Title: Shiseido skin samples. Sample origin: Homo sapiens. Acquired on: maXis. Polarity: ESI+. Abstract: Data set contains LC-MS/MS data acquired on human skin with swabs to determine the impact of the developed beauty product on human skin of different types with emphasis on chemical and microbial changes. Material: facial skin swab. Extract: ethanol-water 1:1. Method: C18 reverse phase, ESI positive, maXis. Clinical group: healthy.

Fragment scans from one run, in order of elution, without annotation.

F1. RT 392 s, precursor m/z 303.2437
m=95.0822 h=15; m=102.1078 h=3; m=111.1165 h=11; m=113.0540 h=11; m=137.1281 h=10; m=138.0856 h=12; m=211.2044 h=30; m=212.2098 h=21; m=225.2190 h=9; m=248.9357 h=16; m=255.0908 h=18; m=283.7274 h=3; m=285.2397 h=100; m=285.2749 h=9; m=286.2449 h=27; m=288.3194 h=3; m=296.0195 h=3; m=301.1687 h=22

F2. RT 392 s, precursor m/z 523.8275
m=103.0735 h=6; m=133.0870 h=7; m=147.1026 h=7; m=203.0923 h=7; m=209.1180 h=7; m=227.2006 h=100; m=228.2005 h=16; m=229.2010 h=11; m=312.1476 h=8; m=346.1822 h=9; m=363.2208 h=9; m=376.0500 h=7; m=445.8478 h=6; m=480.4860 h=7; m=498.4917 h=14; m=507.5148 h=22; m=508.4952 h=6; m=509.4050 h=8

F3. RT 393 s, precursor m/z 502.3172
m=147.1012 h=11; m=153.0501 h=11; m=163.1441 h=13; m=165.1681 h=14; m=183.1675 h=12; m=222.9711 h=15; m=227.1997 h=100; m=227.2394 h=14; m=228.2051 h=23; m=236.8998 h=11; m=317.6685 h=12; m=320.8804 h=10; m=344.9043 h=12; m=348.6901 h=10; m=381.8141 h=11; m=415.1874 h=15; m=479.7603 h=13; m=485.2924 h=13

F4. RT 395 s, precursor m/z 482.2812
m=95.0843 h=12; m=97.1004 h=8; m=99.0556 h=9; m=103.0727 h=9; m=155.0685 h=8; m=227.1996 h=100; m=228.2016 h=28; m=233.9364 h=8; m=279.6889 h=12; m=283.1833 h=9; m=314.8720 h=8; m=328.8569 h=8; m=334.1771 h=14; m=368.8771 h=9; m=380.7852 h=13; m=439.2439 h=8; m=479.2836 h=23; m=480.3134 h=9

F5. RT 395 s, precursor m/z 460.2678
m=83.0839 h=5; m=183.1733 h=18; m=183.2188 h=5; m=191.1307 h=4; m=199.1606 h=6; m=203.1026 h=9; m=204.0942 h=5; m=227.2017 h=100; m=228.2034 h=7; m=240.9811 h=4; m=248.1270 h=6; m=251.1464 h=4; m=281.1855 h=5; m=303.1778 h=5; m=431.7754 h=5; m=443.2666 h=5; m=457.2744 h=4; m=458.3180 h=11

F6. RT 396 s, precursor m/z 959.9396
m=225.0497 h=63; m=283.2629 h=44; m=287.0918 h=44; m=319.1488 h=58; m=333.2013 h=48; m=385.1734 h=71; m=411.2013 h=45; m=669.3240 h=47; m=693.8369 h=60; m=709.3999 h=61; m=769.9948 h=44; m=779.8383 h=58; m=797.3567 h=44; m=824.6278 h=85; m=835.5724 h=44; m=911.1962 h=53; m=946.2983 h=46; m=957.9738 h=100

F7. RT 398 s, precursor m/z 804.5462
m=103.0717 h=4; m=177.1108 h=4; m=227.2004 h=100; m=228.2033 h=16; m=229.2067 h=3; m=239.0658 h=4; m=239.1458 h=3; m=383.2155 h=4; m=454.7056 h=2; m=462.7617 h=2; m=467.3824 h=2; m=475.9922 h=3; m=481.2503 h=3; m=502.3641 h=3; m=573.1026 h=3; m=617.3860 h=2; m=624.1119 h=3; m=788.5652 h=3

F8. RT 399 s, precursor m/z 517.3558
m=163.1163 h=32; m=249.0007 h=28; m=324.9715 h=32; m=342.9338 h=24; m=363.9849 h=25; m=385.9783 h=35; m=391.0351 h=25; m=395.2411 h=47; m=406.0923 h=30; m=438.1591 h=25; m=462.2776 h=37; m=497.3347 h=30; m=498.4991 h=79; m=507.4971 h=33; m=510.1159 h=37; m=515.3040 h=25; m=515.3694 h=100; m=515.4948 h=27

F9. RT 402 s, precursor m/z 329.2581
m=95.0135 h=35; m=111.1197 h=17; m=123.1161 h=34; m=149.1428 h=22; m=158.1277 h=17; m=172.1454 h=17; m=218.1095 h=9; m=219.1715 h=22; m=219.2104 h=100; m=220.2173 h=17; m=237.2222 h=81; m=255.0834 h=10; m=255.2473 h=13; m=286.0600 h=10; m=295.1921 h=10; m=311.2589 h=45; m=312.2786 h=14; m=327.3802 h=8

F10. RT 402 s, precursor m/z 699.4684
m=119.0880 h=11; m=147.1076 h=10; m=213.1075 h=10; m=227.1976 h=100; m=227.2422 h=12; m=228.2009 h=14; m=235.1665 h=12; m=281.2567 h=13; m=294.2216 h=10; m=321.1889 h=13; m=373.2459 h=12; m=409.7253 h=12; m=417.2083 h=11; m=459.7768 h=10; m=477.9299 h=11; m=481.7613 h=15; m=527.2979 h=12; m=547.8031 h=12

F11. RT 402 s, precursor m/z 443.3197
m=133.0965 h=44; m=272.9978 h=69; m=309.2716 h=100; m=311.1936 h=52; m=313.8369 h=53; m=315.1033 h=59; m=338.3533 h=75; m=343.1666 h=41; m=356.6805 h=71; m=370.1938 h=57; m=373.0264 h=46; m=374.3527 h=70; m=381.1755 h=50; m=383.1779 h=54; m=385.1727 h=76; m=417.2158 h=46; m=435.1570 h=69; m=437.1765 h=46

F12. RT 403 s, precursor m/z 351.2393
m=143.1119 h=63; m=203.0184 h=62; m=224.0271 h=43; m=255.0498 h=55; m=255.0761 h=53; m=263.2365 h=46; m=309.1252 h=86; m=310.8577 h=100; m=315.1773 h=25; m=331.2320 h=90; m=331.2942 h=65; m=332.1837 h=73; m=341.2422 h=59; m=341.3878 h=59; m=349.2672 h=23

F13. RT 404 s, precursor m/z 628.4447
m=103.0760 h=6; m=147.1041 h=2; m=227.1996 h=100; m=228.2042 h=12; m=229.2004 h=2; m=271.2243 h=4

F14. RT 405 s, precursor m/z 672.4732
m=87.0492 h=84; m=193.0510 h=64; m=203.1481 h=73; m=227.2041 h=100; m=243.1183 h=78; m=245.0740 h=98; m=295.2067 h=65; m=297.2154 h=68; m=304.1219 h=81; m=307.1730 h=70; m=347.1286 h=67; m=353.2540 h=77; m=402.2079 h=70; m=445.2680 h=73; m=451.0359 h=64; m=470.2858 h=89; m=500.2837 h=64; m=587.7850 h=75

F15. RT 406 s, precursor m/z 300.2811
m=95.0833 h=37; m=137.1358 h=43; m=139.1427 h=39; m=218.8833 h=30; m=221.0935 h=27; m=254.9616 h=49; m=265.2502 h=25; m=281.2384 h=52; m=283.2593 h=100; m=283.8884 h=37; m=284.7495 h=20; m=289.2542 h=19; m=291.3422 h=9; m=298.3445 h=33

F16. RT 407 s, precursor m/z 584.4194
m=95.0821 h=3; m=102.0655 h=4; m=217.1190 h=3; m=227.1993 h=100; m=228.1975 h=3; m=229.2091 h=4; m=269.1311 h=3; m=283.2885 h=3; m=312.8865 h=3; m=320.1815 h=3; m=338.6864 h=4; m=341.1204 h=3; m=356.1378 h=3; m=391.0754 h=2; m=559.6697 h=3; m=565.3735 h=3; m=567.4134 h=6; m=571.3532 h=4

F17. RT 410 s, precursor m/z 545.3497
m=140.0694 h=84; m=155.1125 h=61; m=238.8827 h=90; m=247.1454 h=93; m=269.8257 h=63; m=330.2093 h=76; m=360.7689 h=100; m=369.8664 h=65; m=397.2962 h=63; m=419.8361 h=76; m=431.1672 h=79; m=451.2506 h=63; m=459.8555 h=82; m=482.3634 h=67; m=494.8367 h=81; m=507.4900 h=94; m=524.4471 h=62; m=529.6314 h=80

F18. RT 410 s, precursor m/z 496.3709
m=97.0989 h=2; m=227.1999 h=100; m=228.2032 h=16; m=229.2057 h=2

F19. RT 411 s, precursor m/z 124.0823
m=97.0839 h=100

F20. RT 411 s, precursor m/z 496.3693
m=163.1474 h=5; m=224.0701 h=7; m=227.1997 h=100; m=228.2030 h=15; m=229.2117 h=5; m=242.0954 h=5; m=284.9979 h=6; m=295.2794 h=6; m=303.3650 h=6; m=331.8064 h=4; m=349.1640 h=5; m=373.8680 h=7; m=399.1856 h=7; m=420.8318 h=7; m=427.2119 h=5; m=453.9583 h=6; m=471.0078 h=7; m=479.3730 h=8

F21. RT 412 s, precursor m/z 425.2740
m=80.9483 h=84; m=109.1000 h=100; m=121.0686 h=94; m=149.0970 h=70; m=221.1038 h=97; m=223.1315 h=98; m=252.1723 h=51; m=259.0915 h=69; m=307.1924 h=46; m=308.9664 h=51; m=333.1725 h=53; m=336.8948 h=77; m=339.2554 h=79; m=340.2526 h=61; m=376.2042 h=87; m=385.6696 h=73; m=405.2979 h=93; m=409.1512 h=41

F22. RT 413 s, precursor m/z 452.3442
m=103.0753 h=2; m=129.0771 h=2; m=145.1011 h=2; m=147.0986 h=4; m=209.0546 h=3; m=227.1998 h=100; m=228.2023 h=19; m=230.2149 h=2; m=235.8576 h=2; m=239.1465 h=2; m=239.1850 h=2; m=253.1648 h=2; m=320.8586 h=2; m=331.2160 h=3; m=397.3083 h=2; m=435.3333 h=4; m=437.3220 h=3; m=450.3409 h=4

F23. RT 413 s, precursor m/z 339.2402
m=269.9145 h=26; m=297.1704 h=34; m=302.9436 h=96; m=320.2625 h=50; m=330.3774 h=75; m=337.1001 h=100; m=337.2324 h=46

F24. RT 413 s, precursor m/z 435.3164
m=103.0713 h=4; m=167.0361 h=7; m=181.0427 h=5; m=187.1450 h=5; m=227.1992 h=100; m=228.2019 h=34; m=239.1519 h=3; m=250.9767 h=8; m=258.9149 h=5; m=279.1245 h=4; m=304.0707 h=4; m=324.8681 h=2; m=360.9281 h=3; m=373.2003 h=5; m=421.3596 h=3

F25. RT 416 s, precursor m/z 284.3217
m=177.1681 h=100; m=213.1830 h=67; m=225.2173 h=39; m=231.1389 h=13; m=248.8176 h=26; m=266.9338 h=53

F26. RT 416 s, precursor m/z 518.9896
m=139.8887 h=45; m=154.0276 h=31; m=176.0993 h=41; m=221.8823 h=22; m=235.0618 h=23; m=292.8914 h=32; m=322.9413 h=26; m=329.1792 h=22; m=347.9212 h=30; m=390.8411 h=22; m=466.8707 h=22; m=498.4879 h=23; m=498.5411 h=34; m=501.5823 h=26; m=507.4957 h=100; m=516.8693 h=23; m=517.2277 h=38; m=517.3856 h=39

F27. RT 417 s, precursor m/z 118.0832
m=100.0222 h=23; m=108.4100 h=6; m=118.0853 h=100

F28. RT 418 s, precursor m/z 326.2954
m=114.0495 h=13; m=207.0190 h=11; m=251.1773 h=14; m=279.1052 h=16; m=279.8463 h=11; m=285.1715 h=19; m=303.1850 h=100; m=303.2794 h=3; m=304.1989 h=13; m=305.1839 h=18; m=307.1630 h=9; m=307.2536 h=11; m=309.2813 h=8; m=321.1927 h=20; m=321.2345 h=12; m=322.2706 h=19; m=323.1982 h=12; m=323.8828 h=8

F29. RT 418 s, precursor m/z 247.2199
m=95.0828 h=8; m=116.0329 h=7; m=123.1153 h=9; m=131.1013 h=9; m=159.1104 h=3; m=163.1382 h=11; m=173.1490 h=7; m=202.9561 h=11; m=203.1335 h=9; m=205.1228 h=11; m=222.1527 h=9; m=228.0793 h=9; m=228.9306 h=13; m=229.2177 h=100; m=230.1922 h=9; m=230.2297 h=4; m=231.2211 h=10

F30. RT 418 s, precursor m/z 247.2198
m=89.0580 h=8; m=103.0742 h=5; m=107.0876 h=6; m=109.0967 h=4; m=149.1353 h=8; m=227.2336 h=4; m=229.0423 h=3; m=229.2166 h=100; m=229.2743 h=5; m=230.2224 h=14

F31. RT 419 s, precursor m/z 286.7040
m=185.0823 h=100; m=247.2266 h=97; m=255.2244 h=46; m=269.2554 h=54; m=285.1864 h=48

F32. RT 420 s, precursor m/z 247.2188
m=124.0817 h=32; m=137.1298 h=25; m=171.0251 h=7; m=177.0947 h=24; m=206.9743 h=18; m=218.0845 h=6; m=221.1477 h=23; m=229.2115 h=100; m=230.0315 h=44; m=230.2117 h=43; m=238.1970 h=7

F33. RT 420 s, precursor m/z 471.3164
m=149.1338 h=74; m=195.1174 h=61; m=203.1730 h=81; m=209.0158 h=88; m=223.1282 h=87; m=240.9089 h=79; m=242.8545 h=74; m=289.2231 h=73; m=314.8440 h=98; m=351.2929 h=63; m=355.8839 h=74; m=369.1931 h=65; m=379.7992 h=96; m=387.2770 h=58; m=453.3607 h=62; m=468.3076 h=53; m=469.2339 h=46; m=469.3249 h=100

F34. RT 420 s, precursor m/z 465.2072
m=123.1211 h=34; m=133.0837 h=100; m=173.0908 h=59; m=177.1378 h=50; m=225.0405 h=44; m=245.0744 h=35; m=285.0802 h=36; m=289.1993 h=35; m=300.0556 h=42; m=316.2258 h=35; m=339.8284 h=55; m=368.8764 h=57; m=376.2773 h=36; m=385.2688 h=49; m=401.9312 h=43; m=403.2767 h=71; m=404.2827 h=35; m=462.7721 h=39

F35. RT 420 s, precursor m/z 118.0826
m=80.7152 h=27; m=92.1678 h=27; m=114.1526 h=100

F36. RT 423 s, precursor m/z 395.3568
m=85.0606 h=21; m=109.0987 h=18; m=111.1156 h=19; m=149.0202 h=100; m=167.0356 h=21; m=192.9590 h=13; m=225.0613 h=16; m=233.1159 h=17; m=239.0985 h=21; m=260.8595 h=18; m=266.0779 h=37; m=268.1003 h=30; m=276.8182 h=19; m=317.1184 h=25; m=320.0569 h=14; m=368.1773 h=16; m=369.1911 h=14; m=379.2957 h=22

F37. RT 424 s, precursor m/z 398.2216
m=149.0216 h=100; m=149.0632 h=3; m=150.0256 h=13; m=167.0408 h=9; m=224.0711 h=7; m=233.1164 h=30; m=239.1015 h=3; m=240.1025 h=22; m=241.1043 h=10; m=250.0811 h=6; m=252.0666 h=6; m=266.0784 h=18; m=267.0868 h=14; m=268.0960 h=16; m=269.1040 h=11; m=296.1282 h=12; m=321.0647 h=3; m=321.8677 h=3

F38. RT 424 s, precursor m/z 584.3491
m=133.0854 h=10; m=147.0997 h=9; m=155.0952 h=15; m=175.0800 h=12; m=190.1160 h=12; m=222.1206 h=9; m=227.1986 h=9; m=255.2324 h=100; m=293.2052 h=12; m=306.8431 h=14; m=311.2942 h=22; m=323.3752 h=10; m=341.0056 h=10; m=389.2205 h=10; m=454.7563 h=9; m=471.3141 h=9; m=539.2954 h=11; m=581.8812 h=21

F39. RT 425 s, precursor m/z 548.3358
m=103.0727 h=35; m=221.1465 h=10; m=241.1140 h=12; m=255.2323 h=100; m=261.1352 h=9; m=285.2781 h=12; m=292.1600 h=9; m=292.6944 h=10; m=333.1921 h=10; m=352.8271 h=9; m=377.8824 h=12; m=468.0154 h=10; m=526.9982 h=9; m=537.0054 h=13; m=545.3415 h=11; m=545.4250 h=11; m=545.8752 h=9; m=546.3429 h=12

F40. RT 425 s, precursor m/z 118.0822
m=118.0355 h=12; m=118.0857 h=100; m=118.1051 h=14

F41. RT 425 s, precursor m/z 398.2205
m=115.0867 h=7; m=137.0842 h=8; m=149.0217 h=100; m=150.0243 h=8; m=160.0498 h=7; m=167.0319 h=8; m=233.1183 h=10; m=240.0624 h=7; m=240.1028 h=34; m=252.0544 h=10; m=267.0859 h=7; m=268.0927 h=12; m=296.1232 h=13; m=354.1858 h=8; m=357.1866 h=8; m=366.1929 h=9; m=369.1953 h=13; m=383.0808 h=7

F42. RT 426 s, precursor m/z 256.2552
m=86.1085 h=62; m=111.0812 h=63; m=156.0698 h=94; m=157.1226 h=53; m=168.1802 h=59; m=172.0315 h=23; m=177.8959 h=77; m=191.9883 h=90; m=193.9926 h=41; m=209.9930 h=68; m=220.2180 h=63; m=237.0972 h=48; m=238.2312 h=100; m=239.1417 h=9

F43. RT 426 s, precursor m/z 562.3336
m=133.0898 h=32; m=178.1141 h=28; m=203.1765 h=29; m=219.1067 h=26; m=247.0835 h=32; m=254.1404 h=53; m=255.2312 h=100; m=256.2357 h=43; m=291.1922 h=33; m=309.2817 h=27; m=330.8404 h=36; m=370.7782 h=26; m=394.7875 h=32; m=464.0324 h=33; m=471.2910 h=38; m=559.4383 h=36; m=560.2960 h=34; m=560.3739 h=30

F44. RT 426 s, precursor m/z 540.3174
m=103.0742 h=4; m=140.0652 h=6; m=181.0813 h=6; m=226.9525 h=5; m=227.2002 h=4; m=255.2347 h=100; m=256.2345 h=16; m=257.2378 h=5; m=387.3050 h=4; m=403.8120 h=5; m=430.3257 h=7; m=451.3134 h=5; m=457.3529 h=7; m=468.7331 h=5; m=491.3740 h=5; m=501.0176 h=6; m=507.4999 h=5; m=537.8621 h=11

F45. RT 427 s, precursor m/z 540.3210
m=103.0842 h=16; m=163.1202 h=9; m=177.1099 h=10; m=195.1146 h=13; m=208.1163 h=11; m=228.2047 h=10; m=232.0980 h=10; m=239.1382 h=10; m=255.2309 h=100; m=256.2326 h=11; m=275.1956 h=10; m=330.3790 h=11; m=333.2064 h=9; m=457.3476 h=8; m=497.2922 h=10; m=516.9780 h=16; m=537.8540 h=19; m=538.3730 h=15

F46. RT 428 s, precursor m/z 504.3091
m=103.0768 h=19; m=123.1145 h=15; m=133.0834 h=27; m=179.1296 h=13; m=191.1341 h=15; m=195.1274 h=14; m=211.2056 h=25; m=221.0459 h=14; m=255.2320 h=100; m=256.2396 h=25; m=279.1599 h=13; m=283.2563 h=12; m=298.0960 h=11; m=312.3755 h=22; m=328.2539 h=12; m=374.8612 h=11; m=420.8242 h=11; m=502.3846 h=16

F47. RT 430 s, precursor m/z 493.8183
m=255.2299 h=100; m=256.2342 h=36; m=256.9058 h=7; m=293.2050 h=8; m=303.0783 h=8; m=320.9190 h=10; m=333.1823 h=11; m=353.1850 h=9; m=377.2309 h=8; m=413.3163 h=20; m=448.1896 h=8; m=457.2356 h=10; m=471.2580 h=10; m=475.3166 h=9; m=479.4233 h=7; m=491.3410 h=7; m=491.3566 h=8; m=492.1879 h=7

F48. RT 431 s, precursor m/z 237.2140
m=97.0642 h=77; m=99.0788 h=54; m=111.1160 h=77; m=125.1356 h=76; m=149.1304 h=92; m=160.9812 h=61; m=219.2066 h=100; m=219.8289 h=14

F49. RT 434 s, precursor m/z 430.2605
m=196.9949 h=27; m=211.2012 h=29; m=223.1415 h=24; m=247.1196 h=33; m=249.2520 h=31; m=255.2341 h=100; m=256.2602 h=28; m=261.1846 h=25; m=271.0080 h=16; m=343.1719 h=20; m=361.1264 h=36; m=379.1885 h=21; m=413.3316 h=29; m=414.3227 h=24; m=427.2680 h=30; m=427.7632 h=30; m=428.2529 h=31; m=428.3842 h=42

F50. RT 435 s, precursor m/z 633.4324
m=217.0654 h=72; m=250.0919 h=59; m=299.0283 h=71; m=325.3159 h=69; m=349.1774 h=61; m=359.2034 h=75; m=361.2360 h=66; m=425.5200 h=100; m=440.0411 h=82; m=500.8002 h=65; m=516.3940 h=63; m=536.3204 h=60; m=554.0096 h=65; m=554.3489 h=77; m=579.3263 h=62; m=623.1170 h=99; m=631.0096 h=66; m=631.4304 h=87

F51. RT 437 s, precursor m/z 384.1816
m=75.0537 h=40; m=103.0294 h=38; m=109.1000 h=78; m=165.1289 h=30; m=178.9837 h=25; m=205.0220 h=27; m=254.9795 h=33; m=261.0610 h=28; m=272.0677 h=100; m=278.1377 h=38; m=280.2674 h=34; m=281.1191 h=29; m=285.0737 h=28; m=296.1901 h=47; m=327.1961 h=28; m=331.1948 h=25; m=362.1871 h=22; m=378.1925 h=25

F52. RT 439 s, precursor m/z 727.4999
m=103.0701 h=12; m=133.0832 h=18; m=255.2345 h=100; m=256.2414 h=16; m=287.1358 h=13; m=327.1192 h=13; m=423.9677 h=17; m=493.2574 h=11; m=493.9713 h=11; m=505.3957 h=16; m=549.7881 h=12; m=607.4371 h=12; m=633.4543 h=15; m=633.7484 h=14; m=668.3036 h=13; m=690.1466 h=11; m=706.1313 h=14; m=725.5520 h=15

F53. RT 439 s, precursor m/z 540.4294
m=129.0900 h=36; m=133.0883 h=58; m=165.0634 h=32; m=211.1005 h=33; m=211.9098 h=27; m=243.0658 h=38; m=319.1934 h=34; m=327.1916 h=26; m=400.2150 h=26; m=428.8375 h=26; m=442.4831 h=37; m=491.3537 h=34; m=497.3671 h=29; m=521.7880 h=34; m=523.4234 h=100; m=524.4153 h=37; m=536.9872 h=27; m=537.3790 h=27

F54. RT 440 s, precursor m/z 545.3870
m=141.1256 h=89; m=217.1219 h=80; m=223.1328 h=100; m=233.1215 h=85; m=243.1394 h=67; m=269.2455 h=91; m=274.9730 h=75; m=312.1558 h=73; m=315.2222 h=74; m=335.2663 h=75; m=396.8502 h=67; m=403.1983 h=66; m=465.1711 h=66; m=475.3101 h=75; m=495.3307 h=65; m=525.4238 h=65; m=527.3725 h=67; m=543.3927 h=73

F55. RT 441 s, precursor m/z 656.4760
m=133.0859 h=2; m=147.0998 h=3; m=255.2312 h=100; m=256.2332 h=16

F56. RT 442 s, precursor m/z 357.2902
m=121.0987 h=28; m=179.1762 h=26; m=184.0810 h=36; m=242.8496 h=29; m=248.2479 h=40; m=265.1545 h=10; m=265.2487 h=100; m=266.2635 h=21; m=272.0958 h=24; m=278.8976 h=40; m=288.9209 h=25; m=309.8836 h=24; m=320.8658 h=5; m=332.2973 h=17; m=338.8643 h=34; m=339.2200 h=27; m=339.2914 h=57; m=355.2839 h=21

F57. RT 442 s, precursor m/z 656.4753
m=103.0723 h=4; m=147.1007 h=2; m=147.1289 h=3; m=255.2307 h=100; m=256.2312 h=15; m=257.2364 h=6; m=269.2462 h=2; m=311.2893 h=2; m=387.3073 h=5; m=453.2963 h=3; m=631.3433 h=2; m=639.4771 h=2; m=645.4617 h=2; m=653.3920 h=2

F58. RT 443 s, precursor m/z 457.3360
m=114.9679 h=6; m=157.0801 h=23; m=165.0443 h=6; m=184.0126 h=21; m=189.1594 h=35; m=199.1448 h=42; m=200.0580 h=33; m=257.7306 h=6; m=293.1260 h=5; m=309.9350 h=25; m=316.0835 h=35; m=327.9852 h=4; m=440.4116 h=21; m=441.3207 h=19; m=454.3504 h=23; m=455.2198 h=26; m=455.2993 h=6; m=457.3409 h=100

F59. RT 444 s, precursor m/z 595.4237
m=103.0779 h=6; m=171.1360 h=4; m=191.1375 h=4; m=243.1227 h=3; m=243.1723 h=5; m=255.2315 h=100; m=256.2336 h=18; m=262.9665 h=3; m=299.2582 h=4; m=311.2965 h=14; m=319.1807 h=3; m=328.2410 h=3; m=346.2421 h=3; m=471.6980 h=3; m=480.8089 h=3; m=518.9326 h=4; m=581.3322 h=3; m=592.0438 h=4

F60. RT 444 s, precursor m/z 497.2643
m=175.9683 h=91; m=194.8999 h=63; m=201.1559 h=76; m=207.0491 h=65; m=226.0147 h=52; m=276.0683 h=69; m=309.2743 h=61; m=361.1921 h=66; m=364.2375 h=70; m=382.2807 h=60; m=388.6769 h=96; m=419.1486 h=53; m=427.3049 h=50; m=431.1316 h=65; m=441.2201 h=80; m=442.2122 h=94; m=479.3061 h=70; m=480.0588 h=100

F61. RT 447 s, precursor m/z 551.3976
m=115.9718 h=20; m=147.1036 h=17; m=255.2322 h=100; m=311.2958 h=17; m=322.2519 h=14; m=337.1934 h=19; m=344.1511 h=13; m=350.2975 h=14; m=396.0442 h=18; m=399.8686 h=17; m=414.3622 h=13; m=423.1288 h=17; m=455.7610 h=14; m=456.9695 h=13; m=458.8552 h=15; m=479.3026 h=22; m=527.9991 h=25; m=536.9965 h=22

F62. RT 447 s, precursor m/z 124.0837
m=123.0599 h=17; m=123.0903 h=17; m=124.0393 h=14; m=124.0871 h=100

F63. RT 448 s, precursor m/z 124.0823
m=123.0900 h=2; m=123.9617 h=9; m=124.0362 h=21; m=124.0864 h=100

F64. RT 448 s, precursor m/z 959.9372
m=201.1718 h=50; m=286.2146 h=60; m=309.2001 h=84; m=319.1552 h=100; m=326.3108 h=60; m=343.1351 h=69; m=435.6516 h=46; m=529.3712 h=53; m=612.6933 h=57; m=644.3110 h=43; m=688.7897 h=56; m=761.2994 h=51; m=765.4802 h=60; m=798.7773 h=55; m=931.0737 h=65; m=955.6614 h=55; m=956.6677 h=52; m=958.0135 h=79

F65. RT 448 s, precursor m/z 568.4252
m=177.0675 h=34; m=220.8692 h=24; m=252.8792 h=16; m=255.2359 h=100; m=295.8993 h=20; m=306.0540 h=21; m=311.2944 h=32; m=320.0887 h=19; m=325.2740 h=21; m=421.2400 h=19; m=428.2648 h=17; m=438.1475 h=22; m=473.5693 h=30; m=494.7770 h=18; m=551.4160 h=24; m=565.3094 h=25; m=565.5657 h=19; m=566.3990 h=28

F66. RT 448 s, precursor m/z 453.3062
m=135.0795 h=78; m=249.1831 h=60; m=256.0555 h=26; m=265.1712 h=64; m=327.1712 h=66; m=359.7239 h=100; m=385.2151 h=35; m=401.2387 h=56; m=436.3076 h=39; m=451.5124 h=46

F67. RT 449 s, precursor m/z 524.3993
m=85.0998 h=2; m=103.0771 h=3; m=147.1039 h=3; m=179.1758 h=2; m=255.2321 h=100; m=256.2345 h=7; m=299.2553 h=3; m=311.2955 h=3; m=312.2488 h=2; m=313.9039 h=3; m=405.0378 h=2; m=507.3878 h=8; m=507.5486 h=3; m=521.0270 h=2

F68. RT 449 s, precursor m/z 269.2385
m=97.0624 h=24; m=107.0884 h=20; m=109.1101 h=17; m=147.1179 h=20; m=156.1902 h=26; m=157.1220 h=16; m=163.1487 h=14; m=172.1384 h=23; m=177.1662 h=17; m=200.1031 h=14; m=209.1865 h=16; m=213.1820 h=17; m=227.1180 h=15; m=228.8851 h=15; m=233.2246 h=100; m=234.2311 h=31; m=251.2386 h=44; m=252.2399 h=20

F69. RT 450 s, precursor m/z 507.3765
m=97.0990 h=21; m=151.1428 h=16; m=185.1283 h=10; m=253.1114 h=11; m=255.2282 h=100; m=271.2751 h=14; m=274.9375 h=9; m=322.8125 h=9; m=324.0214 h=11; m=325.2308 h=10; m=396.3344 h=11; m=418.8221 h=12; m=422.2198 h=8; m=435.0381 h=9; m=440.7948 h=12; m=457.8010 h=9; m=505.3287 h=9; m=505.3534 h=14

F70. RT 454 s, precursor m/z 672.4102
m=133.0921 h=100; m=141.0747 h=40; m=209.1543 h=46; m=227.0448 h=75; m=242.8444 h=51; m=385.0899 h=34; m=385.1745 h=41; m=417.2249 h=38; m=472.2321 h=39; m=529.3704 h=48; m=541.3925 h=58; m=579.8032 h=46; m=617.9414 h=39; m=669.3924 h=36; m=669.5667 h=47; m=669.8168 h=40; m=669.9629 h=93; m=670.5132 h=67

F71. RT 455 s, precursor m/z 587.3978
m=87.0391 h=24; m=113.0758 h=14; m=149.1421 h=16; m=231.1521 h=14; m=257.0774 h=14; m=280.8163 h=13; m=281.1812 h=13; m=297.0975 h=15; m=311.2956 h=21; m=315.2034 h=27; m=378.1322 h=19; m=439.4503 h=14; m=551.4320 h=13; m=569.4073 h=16; m=569.5250 h=30; m=584.3860 h=100; m=584.8822 h=46; m=585.3709 h=51

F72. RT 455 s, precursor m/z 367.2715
m=234.1786 h=100; m=301.2119 h=78; m=320.7992 h=21; m=346.1903 h=85

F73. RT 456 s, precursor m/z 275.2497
m=80.9491 h=8; m=97.0626 h=9; m=145.1199 h=9; m=163.1350 h=8; m=177.1014 h=5; m=219.0972 h=9; m=228.1074 h=9; m=237.8184 h=8; m=256.9530 h=2; m=257.2466 h=100; m=258.2452 h=37; m=259.2506 h=7

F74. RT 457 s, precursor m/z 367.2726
m=109.0980 h=41; m=117.0904 h=32; m=123.0354 h=28; m=225.0449 h=60; m=235.0981 h=50; m=301.2293 h=24; m=331.2110 h=33; m=364.8488 h=16; m=365.1349 h=100; m=365.2786 h=39
